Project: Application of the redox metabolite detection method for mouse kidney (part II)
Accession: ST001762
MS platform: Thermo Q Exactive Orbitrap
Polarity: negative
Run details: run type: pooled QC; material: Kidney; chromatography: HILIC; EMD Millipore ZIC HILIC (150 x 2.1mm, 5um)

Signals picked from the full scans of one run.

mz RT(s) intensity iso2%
295.885 392 4.1e5 -
391.033 392 3.7e5 -
236.005 392 3.7e5 -
138.020 392 3.5e5 -
254.697 392 3.4e5 -
136.040 392 3.3e5 -
102.056 392 3.3e5 -
138.941 392 3.0e5 -
204.913 392 2.9e5 -
232.924 392 2.9e5 -
146.046 392 2.9e5 -
289.055 392 2.9e5 -
170.995 392 2.9e5 -
297.883 392 2.7e5 -
206.950 392 2.6e5 -
229.959 392 2.6e5 -
88.988 392 2.5e5 -
161.009 392 2.3e5 -
274.000 392 2.2e5 -
362.993 392 2.2e5 -
169.098 392 2.1e5 -
155.046 392 2.1e5 -
305.044 392 2.0e5 -
156.943 392 2.0e5 -
297.153 392 1.9e5 -
162.960 392 1.7e5 -
224.011 392 1.7e5 -
74.994 392 1.7e5 -
189.004 392 1.7e5 -
189.088 392 1.6e5 -
140.966 392 1.6e5 -
244.906 392 1.5e5 -
160.949 392 1.4e5 -
149.994 392 1.3e5 -
194.940 392 1.3e5 -
137.036 392 1.3e5 -
72.993 392 1.3e5 -
188.093 392 1.2e5 -
222.915 392 1.2e5 -
192.033 392 1.1e5 -
312.172 392 1.1e5 -
171.066 392 1.1e5 -
283.078 392 1.1e5 -
334.896 392 1.0e5 -
294.904 392 1.0e5 -
421.183 392 1.0e5 -
246.996 392 1.0e5 -
154.942 392 1.0e5 -
335.017 392 9.7e4 -
316.151 392 9.5e4 -
99.045 392 9.3e4 -
72.970 392 9.2e4 -
125.900 392 8.5e4 -
176.020 392 8.3e4 -
328.924 392 8.3e4 -
359.001 392 8.2e4 -
504.038 392 8.0e4 -
137.967 392 8.0e4 -
98.025 392 8.0e4 -
100.040 392 7.9e4 -
479.043 392 7.9e4 -
161.045 392 7.7e4 -
103.004 392 7.6e4 -
275.996 392 7.6e4 -
458.902 392 7.5e4 -
255.032 392 7.5e4 -
292.191 392 7.3e4 -
150.002 392 7.3e4 -
155.071 392 7.3e4 -
170.082 392 7.2e4 -
88.040 392 7.1e4 -
310.878 392 7.0e4 -
249.055 392 6.8e4 -
253.031 392 6.7e4 -
246.930 392 6.7e4 -
180.958 392 6.6e4 -
114.020 392 6.5e4 -
250.036 392 6.4e4 -
113.024 392 6.4e4 -
126.020 392 6.2e4 -
163.113 392 6.2e4 -
148.033 392 5.9e4 -
152.035 392 5.8e4 -
207.139 392 5.7e4 -
312.968 392 5.6e4 -
268.924 392 5.5e4 -
417.571 392 5.5e4 -
106.996 392 5.5e4 -
400.868 392 5.4e4 -
234.932 392 5.4e4 -
112.040 392 5.3e4 -
344.036 392 5.3e4 -
151.001 392 5.1e4 -
133.945 392 4.8e4 -
261.006 392 4.7e4 -
242.078 393 9.0e4 -
137.024 394 6.2e4 -
293.997 397 1.1e5 -
372.971 397 8.3e4 -
135.031 397 7.9e4 -
390.982 397 6.4e4 -
328.879 397 5.2e4 -
114.936 398 9.7e4 -
172.142 398 5.2e4 -
125.900 398 5.2e4 -
116.080 398 5.0e4 -
294.993 400 4.0e5 -
217.108 400 1.0e5 -
320.896 401 1.1e5 -
318.966 401 6.1e4 -
242.028 402 4.9e4 -
293.114 403 1.1e5 -
213.186 403 8.3e4 -
122.033 403 5.3e4 -
76.970 404 5.8e5 -
243.062 404 3.6e5 -
259.130 404 3.4e5 -
96.977 404 3.1e5 -
135.945 404 3.0e5 -
213.001 404 1.9e5 -
343.053 404 9.8e4 -
200.174 404 8.5e4 -
117.056 404 6.5e4 -
153.030 404 6.4e4 -
252.994 405 8.2e4 -
115.004 406 2.2e5 -
258.921 406 1.6e5 -
333.019 406 1.2e5 -
127.040 406 6.8e4 -
143.035 406 6.1e4 -
172.970 406 5.9e4 -
111.045 406 4.7e4 -
187.098 407 1.3e5 -
303.060 407 6.4e4 -
360.888 407 6.1e4 -
304.068 407 5.6e4 -
152.023 409 1.5e5 -
364.982 409 9.4e4 -
131.035 409 6.5e4 -
108.020 409 5.9e4 -
246.930 409 5.5e4 -
75.045 409 5.1e4 -
105.936 410 2.4e5 -
325.042 410 1.7e5 -
214.022 410 8.0e4 -
146.025 410 5.9e4 -
153.092 410 5.7e4 -
149.046 410 5.2e4 -
156.943 412 1.2e5 -
249.055 412 8.6e4 -
116.934 412 6.0e4 -
280.942 413 5.6e4 -
305.029 414 5.0e4 -
89.024 415 5.2e5 -
298.914 415 1.1e5 -
248.925 415 5.2e4 -
171.103 416 2.2e5 -
156.943 416 1.4e5 -
149.097 416 1.0e5 -
116.929 416 7.2e4 -
214.970 416 7.1e4 -
104.035 416 5.8e4 -
134.973 416 5.8e4 -
345.023 418 2.1e5 -
173.057 418 7.4e4 -
174.978 419 1.4e5 -
177.040 419 5.3e4 -
233.078 421 1.1e5 -
143.046 421 1.0e5 -
227.129 421 4.8e4 -
89.024 422 5.4e5 -
168.078 422 1.5e5 -
94.983 422 6.1e4 -
213.143 422 6.0e4 -
317.975 422 5.7e4 -
257.924 422 5.3e4 -
169.123 422 5.1e4 -
175.072 424 8.9e4 -
92.022 424 5.8e4 -
229.959 427 5.0e5 -
348.963 427 2.8e5 -
469.000 427 1.9e5 -
154.051 427 1.9e5 -
204.034 427 1.5e5 -
285.998 427 9.3e4 -
122.086 427 8.0e4 -
185.969 427 7.4e4 -
490.981 427 6.9e4 -
166.957 427 5.6e4 -
124.040 427 5.3e4 -
159.030 427 5.0e4 -
206.047 427 4.9e4 -
302.161 427 4.7e4 -
186.023 428 2.8e5 -
174.955 428 8.2e4 -
106.996 428 6.6e4 -
122.025 428 5.4e4 -
376.046 428 5.0e4 -
248.023 430 1.2e5 -
152.035 430 6.7e4 -
95.980 431 4.5e5 -
449.012 431 2.8e5 -
223.005 431 2.3e5 -
232.925 431 1.7e5 -
142.033 431 1.3e5 -
156.013 431 1.3e5 -
242.080 431 1.2e5 -
257.981 431 1.1e5 -
235.953 431 8.6e4 -
170.997 431 6.8e4 -
163.113 431 6.2e4 -
94.977 431 5.8e4 -
116.080 431 5.2e4 -
470.003 431 5.0e4 -
170.046 431 4.8e4 -
394.057 431 4.8e4 -
304.066 433 5.1e4 -
125.900 433 4.9e4 -
240.871 433 4.8e4 -
448.021 434 5.9e5 -
76.970 434 5.7e5 -
282.084 434 4.4e5 -
392.073 434 3.1e5 -
806.136 434 9.7e4 -
279.036 434 6.5e4 -
231.954 434 5.0e4 -
130.931 434 4.9e4 -
172.970 434 4.8e4 -
230.962 434 4.7e4 -
300.039 435 5.8e4 -
437.087 436 8.7e4 -
883.125 436 7.7e4 -
278.985 436 6.7e4 -
91.040 436 6.0e4 -
262.907 436 5.8e4 -
75.045 436 5.7e4 -
268.924 436 5.2e4 -
441.056 437 5.3e5 -
297.047 437 2.9e5 -
154.947 437 1.8e5 -
254.034 437 7.1e4 -
286.970 437 6.9e4 -
170.028 437 6.7e4 -
221.182 437 5.3e4 -
123.999 437 5.2e4 -
107.050 437 5.1e4 -
341.560 439 5.0e5 -
304.981 439 1.3e5 -
179.056 439 6.8e4 -
185.118 439 6.7e4 -
148.033 439 5.3e4 -
303.985 439 5.1e4 -
365.993 440 3.3e5 -
293.702 440 1.6e5 -
330.047 440 1.1e5 -
392.150 440 3.1e5 -
208.993 440 1.4e5 -
198.954 440 1.2e5 -
195.571 440 9.1e4 -
455.097 440 7.4e4 -
260.929 440 4.9e4 -
119.035 442 9.8e4 -
254.698 442 6.4e4 -
94.977 442 5.4e4 -
261.061 443 1.9e5 -
88.040 443 1.2e5 -
294.036 443 9.4e4 -
149.046 443 5.6e4 -
393.154 443 5.6e4 -
173.082 443 5.1e4 -
114.056 445 4.2e5 -
554.069 445 3.2e5 -
96.977 445 2.9e5 -
151.996 445 1.3e5 -
131.046 445 8.2e4 -
366.996 445 7.3e4 -
207.034 445 6.5e4 -
586.097 445 6.1e4 -
292.544 445 5.1e4 -
120.070 445 4.8e4 -
276.530 446 3.7e5 -
125.900 446 5.8e4 -
196.029 446 5.4e4 -
76.970 448 5.6e5 -
135.030 448 4.1e5 -
302.136 448 1.2e5 -
336.899 448 6.3e4 -
257.981 449 5.6e4 -
151.061 449 2.8e5 -
190.094 449 1.2e5 -
202.049 449 1.1e5 -
162.041 449 1.0e5 -
242.041 449 6.8e4 -
395.969 449 6.2e4 -
73.029 451 3.5e5 -
173.957 451 1.2e5 -
276.932 451 8.9e4 -
187.109 451 8.2e4 -
297.953 451 5.3e4 -
283.068 452 2.3e5 -
151.996 452 1.9e5 -
181.070 452 1.1e5 -
141.092 452 6.8e4 -
159.066 452 6.2e4 -
167.852 452 5.4e4 -
169.850 452 5.2e4 -
382.063 452 4.9e4 -
156.943 454 1.5e5 -
191.989 454 9.7e4 -
252.884 454 7.0e4 -
341.833 454 6.3e4 -
254.882 454 5.7e4 -
96.977 455 2.6e5 -
191.039 455 8.2e4 -
218.031 455 7.0e4 -
127.999 455 5.6e4 -
417.976 456 6.4e4 -
272.944 457 5.4e5 -
174.012 457 1.9e5 -
80.965 457 1.8e5 -
395.995 457 1.8e5 -
257.961 457 5.8e4 -
252.935 457 5.0e4 -
80.917 458 1.4e5 -
78.919 458 1.3e5 -
185.082 458 8.2e4 -
254.933 458 7.3e4 -
325.998 458 6.8e4 -
111.020 458 5.5e4 -
270.946 460 5.5e5 -
74.991 460 6.2e4 -
297.883 460 6.1e4 -
176.817 460 5.0e4 -
88.004 461 2.6e5 -
414.968 461 4.7e4 -
95.980 463 3.9e5 -
129.056 463 1.9e5 -
92.022 463 6.6e4 -
94.984 463 5.1e4 -
88.988 463 5.0e4 -
123.902 464 3.5e5 -
283.022 464 3.0e5 -
98.967 464 2.3e5 -
256.059 464 1.9e5 -
257.981 464 1.6e5 -
277.086 464 7.5e4 -
142.917 464 5.9e4 -
376.050 464 5.8e4 -
175.061 464 5.4e4 -
178.815 464 5.1e4 -
128.997 466 2.2e5 -
210.932 466 2.2e5 -
168.836 466 8.5e4 -
287.052 466 8.4e4 -
258.056 466 8.2e4 -
180.926 466 7.5e4 -
266.002 466 6.1e4 -
159.066 466 5.2e4 -
207.139 466 4.8e4 -
125.007 467 3.4e5 -
185.007 467 1.4e5 -
335.050 467 1.0e5 -
194.082 467 9.1e4 -
265.011 467 8.7e4 -
141.067 467 7.5e4 -
344.976 467 7.1e4 -
247.994 467 6.8e4 -
286.912 467 5.9e4 -
172.142 467 5.0e4 -
208.935 469 4.7e5 -
394.965 469 4.4e5 -
226.012 469 2.6e5 -
369.099 469 2.3e5 -
220.983 469 2.3e5 -
266.998 469 2.0e5 -
362.986 469 1.7e5 -
384.115 469 1.4e5 -
163.018 469 1.1e5 -
228.009 469 1.0e5 -
248.002 469 1.0e5 -
116.035 469 9.0e4 -
160.991 469 7.4e4 -
359.023 469 7.4e4 -
353.036 469 6.8e4 -
223.134 469 6.2e4 -
230.968 469 5.1e4 -
336.990 470 1.7e5 -
163.032 470 1.4e5 -
272.054 470 1.0e5 -
170.833 470 9.9e4 -
92.928 470 9.1e4 -
249.034 470 7.7e4 -
215.033 470 6.1e4 -
224.980 470 5.6e4 -
274.051 470 5.5e4 -
133.066 470 5.0e4 -
357.057 470 4.7e4 -
349.039 472 4.1e5 -
257.981 472 1.3e5 -
118.041 472 1.0e5 -
